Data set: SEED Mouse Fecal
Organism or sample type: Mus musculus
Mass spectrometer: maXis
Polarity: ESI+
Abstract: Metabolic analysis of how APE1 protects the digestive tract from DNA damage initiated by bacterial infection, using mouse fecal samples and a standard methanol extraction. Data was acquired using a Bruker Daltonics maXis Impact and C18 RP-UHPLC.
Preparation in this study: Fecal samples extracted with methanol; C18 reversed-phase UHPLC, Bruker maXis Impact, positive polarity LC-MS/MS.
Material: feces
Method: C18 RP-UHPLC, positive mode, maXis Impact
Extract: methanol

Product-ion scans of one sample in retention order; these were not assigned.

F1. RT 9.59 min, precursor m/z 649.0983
++++ (> 60 %): m/z 649.097
+ (≤ 5 %): m/z 646.751 646.411 646.077 645.902 632.156 631.905 631.656 631.406 629.418

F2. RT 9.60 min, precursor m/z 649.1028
++++ (> 60 %): m/z 649.102
+ (≤ 5 %): m/z 646.413 646.077 632.160 631.912 631.661 631.412

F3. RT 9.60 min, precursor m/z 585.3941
++++ (> 60 %): m/z 585.393
+ (≤ 5 %): m/z 583.879

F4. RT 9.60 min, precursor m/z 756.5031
++++ (> 60 %): m/z 756.503
+ (≤ 5 %): m/z 753.815 753.485 712.477

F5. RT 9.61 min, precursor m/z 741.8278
++++ (> 60 %): m/z 741.827
+ (≤ 5 %): m/z 739.475 739.139 738.803 723.721 723.468 723.220 722.967 722.146 693.462 693.128 692.791

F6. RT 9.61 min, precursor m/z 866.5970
++++ (> 60 %): m/z 866.597
++ (5–25 %): m/z 864.572 864.238 863.903 863.567
+ (≤ 5 %): m/z 864.905 849.894 849.562 849.228 848.892 819.878

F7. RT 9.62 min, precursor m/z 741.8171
++++ (> 60 %): m/z 741.816
+ (≤ 5 %): m/z 739.129 738.796 723.709 723.458 723.207 722.954

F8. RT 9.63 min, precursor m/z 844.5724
++++ (> 60 %): m/z 844.572
+ (≤ 5 %): m/z 820.533 820.199 819.864 819.531

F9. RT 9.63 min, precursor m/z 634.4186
++++ (> 60 %): m/z 634.417
+++ (25–60 %): m/z 631.652
++ (5–25 %): m/z 632.405 632.153 631.902 631.401
+ (≤ 5 %): m/z 632.903 632.655 631.740 620.897 620.645 620.394

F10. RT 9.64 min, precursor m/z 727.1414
++++ (> 60 %): m/z 727.141
+ (≤ 5 %): m/z 724.789 724.454 724.213 724.122 723.959 723.708 723.459 712.703 712.456 712.201 711.950 707.457 678.780 678.447

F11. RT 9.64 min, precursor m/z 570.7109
++++ (> 60 %): m/z 571.044 570.710
+ (≤ 5 %): m/z 570.372 570.036

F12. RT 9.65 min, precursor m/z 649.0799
++++ (> 60 %): m/z 649.080
+ (≤ 5 %): m/z 632.141 631.889 631.639 631.389

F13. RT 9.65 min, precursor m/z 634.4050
++++ (> 60 %): m/z 634.405
++ (5–25 %): m/z 632.140 631.890 631.639 631.388
+ (≤ 5 %): m/z 632.887 632.640 632.391 621.134 620.882 620.632 620.382

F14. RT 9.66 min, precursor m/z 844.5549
++++ (> 60 %): m/z 844.555
+ (≤ 5 %): m/z 820.851 820.517 820.184 819.849 819.515

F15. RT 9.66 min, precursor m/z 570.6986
++++ (> 60 %): m/z 571.033 570.699
+ (≤ 5 %): m/z 570.360 570.024

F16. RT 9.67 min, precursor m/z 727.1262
++++ (> 60 %): m/z 727.127
+ (≤ 5 %): m/z 724.441 723.946 723.694 723.444 712.689 712.437 712.187 711.935

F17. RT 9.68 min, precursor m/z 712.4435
++++ (> 60 %): m/z 712.444
+ (≤ 5 %): m/z 709.426 701.174 700.919

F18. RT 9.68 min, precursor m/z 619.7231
++++ (> 60 %): m/z 619.723
+ (≤ 5 %): m/z 617.369 616.867 616.619 616.369 557.993 539.983 477.969

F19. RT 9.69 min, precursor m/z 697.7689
++++ (> 60 %): m/z 697.768
+ (≤ 5 %): m/z 695.750 695.419 695.084 694.748 679.663 679.411 679.160 678.909 678.425 678.084 649.408 649.071 648.737

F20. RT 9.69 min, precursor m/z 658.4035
++++ (> 60 %): m/z 658.404 634.397 634.063
+++ (25–60 %): m/z 634.731
++ (5–25 %): m/z 642.887 642.639 642.387 635.401 635.065
+ (≤ 5 %): m/z 656.890 655.387 643.139 639.070 638.737 635.735

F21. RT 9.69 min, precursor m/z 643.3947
++++ (> 60 %): m/z 643.394
+++ (25–60 %): m/z 619.723 619.388
++ (5–25 %): m/z 620.392 620.057
+ (≤ 5 %): m/z 631.883 631.632 631.380 624.396 620.725 609.869 609.619 505.314 468.281 447.275 439.260 389.233 380.231

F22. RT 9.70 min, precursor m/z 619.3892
++++ (> 60 %): m/z 619.389
+ (≤ 5 %): m/z 616.870 616.618 616.368 539.982

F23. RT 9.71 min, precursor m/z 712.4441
++++ (> 60 %): m/z 712.444
+ (≤ 5 %): m/z 679.414 679.160

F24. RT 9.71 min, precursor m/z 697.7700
++++ (> 60 %): m/z 697.769
+ (≤ 5 %): m/z 679.914 679.662 679.412 679.161 678.910

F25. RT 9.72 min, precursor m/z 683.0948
++++ (> 60 %): m/z 683.094
++ (5–25 %): m/z 679.662 679.411
+ (≤ 5 %): m/z 680.740 680.411 680.163 680.077 679.912 679.161 668.909 668.657 668.403 668.157 667.903 663.747 663.413 634.734 634.399

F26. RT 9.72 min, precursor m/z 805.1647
++++ (> 60 %): m/z 805.165
+ (≤ 5 %): m/z 803.518 803.185 802.851 802.475 802.141 790.153 785.483 785.146 761.477 761.140 760.806 756.805 756.465 756.135 727.123 726.785 712.108

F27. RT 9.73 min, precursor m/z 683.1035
++++ (> 60 %): m/z 683.103
++ (5–25 %): m/z 679.669
+ (≤ 5 %): m/z 680.420 680.172 680.081 679.920 679.421 679.168 668.915 668.664 668.412 668.163 667.912 634.408

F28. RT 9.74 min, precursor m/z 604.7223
++++ (> 60 %): m/z 604.721
+ (≤ 5 %): m/z 588.117 587.867 587.615 587.364 200.944

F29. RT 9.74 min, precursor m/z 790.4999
++++ (> 60 %): m/z 790.500
+ (≤ 5 %): m/z 787.810 787.474 770.722 770.478 746.472 742.138 741.801 741.468 712.451 712.120

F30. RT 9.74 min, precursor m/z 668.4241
++++ (> 60 %): m/z 668.425
+ (≤ 5 %): m/z 666.077 665.742 665.406 657.157 656.906 649.080 648.748 620.396 620.066 619.734 619.395

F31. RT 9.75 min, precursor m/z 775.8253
++++ (> 60 %): m/z 775.825
+ (≤ 5 %): m/z 773.468 773.134 772.802 759.966 759.716 756.480 756.140 727.462 727.129 726.794 697.441

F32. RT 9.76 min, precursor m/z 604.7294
++++ (> 60 %): m/z 604.729
+ (≤ 5 %): m/z 587.874 587.622 587.370

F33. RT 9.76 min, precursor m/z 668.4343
++++ (> 60 %): m/z 668.435
+ (≤ 5 %): m/z 657.165 656.917

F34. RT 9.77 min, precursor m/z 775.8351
++++ (> 60 %): m/z 775.835
+ (≤ 5 %): m/z 759.728 727.469 727.136 726.798

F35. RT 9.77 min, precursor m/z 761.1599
++++ (> 60 %): m/z 761.160
+ (≤ 5 %): m/z 759.475 758.470 758.139 741.811 741.476 713.130 712.794 712.461 712.125 697.451

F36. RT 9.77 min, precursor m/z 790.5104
++++ (> 60 %): m/z 790.510
+ (≤ 5 %): m/z 787.482 787.149 786.826 775.840 775.495 747.157 746.818 746.484 746.149 731.810 731.475

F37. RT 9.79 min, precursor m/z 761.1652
++++ (> 60 %): m/z 761.165
+ (≤ 5 %): m/z 759.481 758.141 712.802 712.466

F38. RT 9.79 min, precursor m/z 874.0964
++++ (> 60 %): m/z 874.096
+ (≤ 5 %): m/z 872.584 854.558 854.223 853.888 853.554

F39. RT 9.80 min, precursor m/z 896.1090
++++ (> 60 %): m/z 896.109
+ (≤ 5 %): m/z 894.596 892.907 892.571 892.234 869.566 854.224 853.890 853.551 839.879 839.549 839.211 838.878

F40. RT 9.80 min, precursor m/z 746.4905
++++ (> 60 %): m/z 746.490
+ (≤ 5 %): m/z 743.806 743.471 727.470 727.219 727.143 726.963 726.807 726.712 726.463 698.127 697.792 697.458

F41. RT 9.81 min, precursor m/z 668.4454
++++ (> 60 %): m/z 668.445
+ (≤ 5 %): m/z 635.163

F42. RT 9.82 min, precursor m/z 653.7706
++++ (> 60 %): m/z 653.770
+ (≤ 5 %): m/z 635.663 635.411 635.161 634.910

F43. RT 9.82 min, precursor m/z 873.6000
++++ (> 60 %): m/z 873.600
+ (≤ 5 %): m/z 870.554 854.563 854.229 853.896 853.560

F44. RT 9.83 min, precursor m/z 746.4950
++++ (> 60 %): m/z 746.495
+ (≤ 5 %): m/z 727.219 726.967 726.716 726.465

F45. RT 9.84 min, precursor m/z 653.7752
++++ (> 60 %): m/z 653.775
+ (≤ 5 %): m/z 635.667 635.417 635.166 634.915

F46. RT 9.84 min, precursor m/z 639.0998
++++ (> 60 %): m/z 639.099
++ (5–25 %): m/z 635.667
+ (≤ 5 %): m/z 636.903 636.412 636.168 635.919 635.417 635.166 624.660 624.408 624.160 623.907

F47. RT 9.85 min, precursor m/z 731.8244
++++ (> 60 %): m/z 731.825
+ (≤ 5 %): m/z 716.216 715.966 715.717 715.465 683.126

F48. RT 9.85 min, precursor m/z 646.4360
++++ (> 60 %): m/z 634.914 624.424 624.088 504.329 475.308 447.293 446.286 438.289 417.264 409.268 389.253 388.244
+++ (25–60 %): m/z 635.166 624.756 505.336 405.249 380.248 117.091

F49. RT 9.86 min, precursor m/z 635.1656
++++ (> 60 %): m/z 635.166
++ (5–25 %): m/z 633.420
+ (≤ 5 %): m/z 631.654 609.749 590.734 590.398 590.066 511.335 505.333 482.313 453.294 447.295 438.789 424.274 419.264 409.768 389.251 117.090

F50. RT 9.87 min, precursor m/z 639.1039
++++ (> 60 %): m/z 639.104
+ (≤ 5 %): m/z 636.413 636.174 635.922 635.672 635.421 624.665 624.415 624.164 623.913

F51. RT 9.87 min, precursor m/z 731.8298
++++ (> 60 %): m/z 731.830
+ (≤ 5 %): m/z 716.223 715.970 715.720 715.472

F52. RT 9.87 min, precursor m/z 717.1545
++++ (> 60 %): m/z 717.154
++ (5–25 %): m/z 715.470
+ (≤ 5 %): m/z 705.216 704.965 704.715 704.464 668.790 668.453

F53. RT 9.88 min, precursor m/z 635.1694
++++ (> 60 %): m/z 635.170
++ (5–25 %): m/z 633.423
+ (≤ 5 %): m/z 631.663 609.753 609.419 590.405 511.843 511.339 482.319 453.798 453.298 447.299 424.779 424.277 419.265 395.252 389.255 117.092

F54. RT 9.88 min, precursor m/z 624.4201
++++ (> 60 %): m/z 624.425
+++ (25–60 %): m/z 622.036
+ (≤ 5 %): m/z 621.415 613.157 612.905 558.022 540.012 477.992 455.992 413.980 393.974

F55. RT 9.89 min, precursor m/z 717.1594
++++ (> 60 %): m/z 717.159
+ (≤ 5 %): m/z 715.474 705.222 704.969 704.719 704.469

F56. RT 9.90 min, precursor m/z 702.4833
++++ (> 60 %): m/z 702.484
+ (≤ 5 %): m/z 700.963 700.710 699.487 683.462 683.209 683.137 682.955 682.799 682.704 682.454 654.117 653.786 653.447

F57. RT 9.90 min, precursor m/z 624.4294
++++ (> 60 %): m/z 624.431
++ (5–25 %): m/z 622.040
+ (≤ 5 %): m/z 621.423 612.910 558.028 540.014 477.996

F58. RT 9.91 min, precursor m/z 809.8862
++++ (> 60 %): m/z 809.885
+ (≤ 5 %): m/z 807.532 807.198 806.859 806.532 790.201 761.857 761.522 761.188 760.851 746.507 731.835 731.505

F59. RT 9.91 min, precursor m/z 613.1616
++++ (> 60 %): m/z 613.161 610.091 609.757
+++ (25–60 %): m/z 610.425
++ (5–25 %): m/z 610.760 609.423 590.743 590.412 590.075
+ (≤ 5 %): m/z 611.431 611.094 609.651 591.079 489.329 447.303 433.286 389.258

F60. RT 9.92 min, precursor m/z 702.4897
++++ (> 60 %): m/z 702.489
+ (≤ 5 %): m/z 700.966 700.717 700.463 683.465 683.214 682.962 682.711 682.460

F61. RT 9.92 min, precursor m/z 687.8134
++++ (> 60 %): m/z 687.813
+ (≤ 5 %): m/z 685.456 685.136 672.456 672.206 671.955 671.704 671.454 668.461 668.130 639.446 639.113 638.780

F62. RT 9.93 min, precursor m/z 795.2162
++++ (> 60 %): m/z 795.216
+ (≤ 5 %): m/z 792.529 791.856 747.186 746.852 746.515 746.185 717.165

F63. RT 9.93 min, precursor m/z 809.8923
++++ (> 60 %): m/z 809.892
+ (≤ 5 %): m/z 807.200 806.530 806.206 795.216 766.532 766.198 765.865 765.529 761.194 732.177 731.843

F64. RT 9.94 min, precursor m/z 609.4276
++++ (> 60 %): m/z 609.427
+ (≤ 5 %): m/z 591.406 591.153 590.901 590.413 590.080 447.300 389.259 200.957

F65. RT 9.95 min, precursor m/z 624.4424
++++ (> 60 %): m/z 624.443
++ (5–25 %): m/z 622.051
+ (≤ 5 %): m/z 540.023

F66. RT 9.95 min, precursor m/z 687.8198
++++ (> 60 %): m/z 687.819
+ (≤ 5 %): m/z 672.463 672.212 671.960 671.710 671.459

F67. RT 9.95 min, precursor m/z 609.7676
++++ (> 60 %): m/z 609.767
+ (≤ 5 %): m/z 591.159 590.907 200.958

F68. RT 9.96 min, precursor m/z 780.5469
++++ (> 60 %): m/z 780.547
+ (≤ 5 %): m/z 763.521 763.268 732.517 732.183 731.846 731.513 702.497

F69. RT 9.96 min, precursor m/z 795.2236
++++ (> 60 %): m/z 795.223
+ (≤ 5 %): m/z 791.861 780.548 751.527 751.197 750.862 746.522

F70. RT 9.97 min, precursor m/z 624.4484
++++ (> 60 %): m/z 624.448
++ (5–25 %): m/z 622.056
+ (≤ 5 %): m/z 540.031

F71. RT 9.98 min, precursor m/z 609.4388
++++ (> 60 %): m/z 609.773 609.438
+ (≤ 5 %): m/z 609.100 608.767

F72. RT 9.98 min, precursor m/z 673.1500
++++ (> 60 %): m/z 673.149
++ (5–25 %): m/z 671.465
+ (≤ 5 %): m/z 661.211 660.959 660.710 660.459 624.785 624.448

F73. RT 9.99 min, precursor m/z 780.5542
++++ (> 60 %): m/z 780.555
+ (≤ 5 %): m/z 736.526

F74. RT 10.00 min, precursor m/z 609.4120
++++ (> 60 %): m/z 609.746 609.412
+ (≤ 5 %): m/z 609.076 608.740
